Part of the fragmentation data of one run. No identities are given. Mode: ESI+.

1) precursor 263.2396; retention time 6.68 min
[83.088 <134> 95.086 <141> 109.101 <101> 123.120 <42> 147.120 <49> 161.132 <36> 164.123 <56> 166.170 <63> 189.169 <38> 205.135 <56> 239.056 <54> 245.241 <130> 246.206 <47> 249.730 <60> 256.154 <36> 263.239 <999>]

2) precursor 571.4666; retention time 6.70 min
[89.061 <659> 111.109 <107> 115.958 <142> 133.089 <426> 134.091 <117> 153.091 <107> 155.011 <107> 164.010 <117> 164.932 <101> 173.016 <132> 177.119 <203> 199.062 <127> 211.107 <152> 211.133 <147> 221.149 <122> 250.071 <193> 261.039 <137> 270.281 <101> 288.925 <147> 290.214 <101> 311.972 <142> 313.281 <837> 327.313 <137> 335.064 <137> 371.228 <999> 372.236 <208> 373.233 <152> 401.266 <132> 425.239 <117> 426.325 <122> 473.819 <122> 482.230 <107> 528.307 <112> 537.321 <117> 560.270 <132> 571.468 <467>]

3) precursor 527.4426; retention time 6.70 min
[85.030 <53> 89.062 <167> 99.120 <76> 106.041 <60> 133.087 <270> 140.116 <69> 148.078 <60> 177.113 <186> 184.075 <110> 260.055 <55> 265.161 <66> 283.176 <89> 315.039 <57> 316.077 <112> 326.961 <76> 327.160 <53> 327.205 <999> 328.205 <154> 329.205 <64> 341.276 <119> 341.306 <174> 342.306 <87> 435.876 <55> 457.010 <64> 465.385 <57> 480.986 <60> 485.263 <69> 489.165 <73> 491.311 <73> 508.335 <76> 509.416 <126> 523.133 <55> 524.385 <110> 525.348 <275> 525.433 <55> 525.859 <479>]

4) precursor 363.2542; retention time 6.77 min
[83.011 <95> 113.028 <117> 116.009 <88> 189.164 <82> 195.130 <63> 209.078 <85> 233.050 <63> 233.190 <57> 249.113 <57> 276.107 <57> 279.135 <54> 303.212 <50> 317.187 <318> 317.749 <88> 323.196 <66> 325.181 <88> 334.039 <95> 334.965 <85> 335.199 <148> 361.186 <63> 363.253 <999>]

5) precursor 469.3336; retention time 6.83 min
[91.055 <44> 123.079 <53> 137.081 <33> 140.069 <54> 155.096 <46> 179.071 <29> 183.045 <51> 188.016 <30> 194.089 <41> 198.079 <33> 215.182 <29> 229.035 <51> 254.129 <37> 265.164 <36> 284.270 <43> 299.678 <33> 343.935 <30> 350.187 <50> 353.149 <40> 356.921 <64> 369.278 <240> 370.280 <70> 412.283 <29> 421.116 <64> 422.316 <34> 431.422 <57> 434.746 <31> 450.345 <29> 451.197 <37> 451.326 <39> 452.236 <39> 453.353 <30> 466.548 <34> 467.324 <100> 467.379 <40> 469.336 <999>]

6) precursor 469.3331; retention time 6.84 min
[85.029 <70> 88.040 <52> 139.149 <52> 142.956 <80> 146.054 <45> 150.132 <60> 168.035 <57> 201.128 <62> 225.113 <50> 251.060 <65> 295.135 <45> 299.260 <67> 312.331 <80> 313.279 <67> 341.317 <77> 344.218 <55> 364.908 <57> 368.330 <50> 368.968 <60> 369.286 <95> 372.281 <62> 381.346 <97> 389.327 <52> 400.115 <60> 412.205 <57> 412.306 <50> 434.440 <57> 437.326 <90> 451.335 <72> 467.286 <70> 467.353 <95> 469.335 <999>]

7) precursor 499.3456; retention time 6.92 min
[88.040 <86> 106.053 <140> 117.048 <74> 147.114 <74> 158.969 <83> 161.104 <83> 168.040 <98> 184.075 <196> 193.055 <95> 280.306 <62> 311.769 <62> 313.281 <80> 320.027 <68> 334.260 <80> 338.122 <80> 350.268 <86> 359.309 <80> 397.231 <131> 397.280 <354> 398.275 <178> 399.282 <140> 401.189 <74> 415.277 <74> 441.223 <83> 457.274 <62> 458.277 <71> 466.787 <65> 478.292 <65> 480.286 <95> 495.379 <80> 496.239 <232> 496.342 <122> 497.284 <315> 497.356 <104> 497.392 <71> 499.346 <999>]

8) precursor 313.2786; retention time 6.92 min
[85.103 <94> 97.067 <46> 97.103 <122> 105.035 <105> 122.097 <53> 125.098 <32> 137.126 <32> 139.109 <37> 149.062 <342> 153.127 <51> 167.142 <37> 228.246 <32> 239.239 <46> 240.256 <51> 269.147 <42> 275.255 <58> 279.234 <34> 295.206 <50> 295.263 <42> 311.192 <89> 313.277 <999>]

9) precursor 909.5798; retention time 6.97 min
[87.046 <57> 186.077 <43> 191.072 <49> 200.055 <43> 207.007 <57> 247.249 <47> 278.956 <53> 313.927 <47> 317.070 <41> 331.220 <49> 339.218 <51> 353.271 <51> 429.174 <49> 438.215 <45> 451.183 <41> 473.293 <47> 511.292 <57> 523.235 <62> 531.195 <62> 534.332 <41> 554.347 <47> 574.001 <43> 578.181 <53> 582.307 <41> 586.378 <53> 617.358 <53> 651.633 <53> 725.134 <41> 750.526 <62> 864.574 <51> 905.494 <47> 905.622 <103> 906.104 <41> 906.579 <45> 906.633 <113> 909.581 <999>]

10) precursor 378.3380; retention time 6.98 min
[85.105 <83> 97.065 <74> 113.061 <74> 118.090 <71> 136.066 <120> 149.020 <74> 154.061 <86> 177.044 <49> 215.041 <80> 233.023 <74> 263.969 <80> 274.043 <83> 323.145 <61> 330.245 <49> 335.221 <49> 354.251 <108> 360.039 <77> 376.115 <92> 378.342 <999>]

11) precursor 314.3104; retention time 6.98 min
[95.083 <47> 97.066 <106> 99.119 <68> 122.103 <50> 140.072 <71> 140.906 <65> 149.062 <999> 152.152 <82> 169.100 <62> 201.020 <74> 202.006 <103> 209.030 <94> 216.135 <56> 227.110 <77> 231.061 <68> 240.239 <50> 270.025 <68> 272.102 <50> 293.181 <68> 296.298 <59> 298.134 <53> 299.016 <59> 299.285 <53> 312.194 <106>]

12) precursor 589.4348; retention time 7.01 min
[197.079 <28> 213.039 <32> 227.181 <28> 235.964 <29> 239.125 <32> 258.287 <45> 283.113 <26> 283.140 <32> 284.154 <29> 307.251 <33> 327.292 <85> 337.104 <36> 343.162 <211> 344.187 <60> 345.115 <25> 346.201 <26> 368.207 <39> 374.680 <74> 375.226 <45> 393.211 <68> 401.300 <33> 424.819 <38> 460.238 <33> 467.250 <39> 471.220 <32> 519.266 <32> 520.823 <45> 531.103 <33> 547.105 <32> 557.998 <26> 574.444 <49> 587.262 <29> 587.322 <58> 587.503 <45> 587.543 <26> 589.437 <999>]

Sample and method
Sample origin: Homo sapiens
Instrument: impact
Study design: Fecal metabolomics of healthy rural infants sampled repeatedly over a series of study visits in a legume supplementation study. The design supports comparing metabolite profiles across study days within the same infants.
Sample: material: feces; extract: ethanol-water (9:1); clinical group: healthy; method: C18 reverse phase, ESI positive, Maxis Impact HD; time: day 12
Title: Malawi Legume Study
Repository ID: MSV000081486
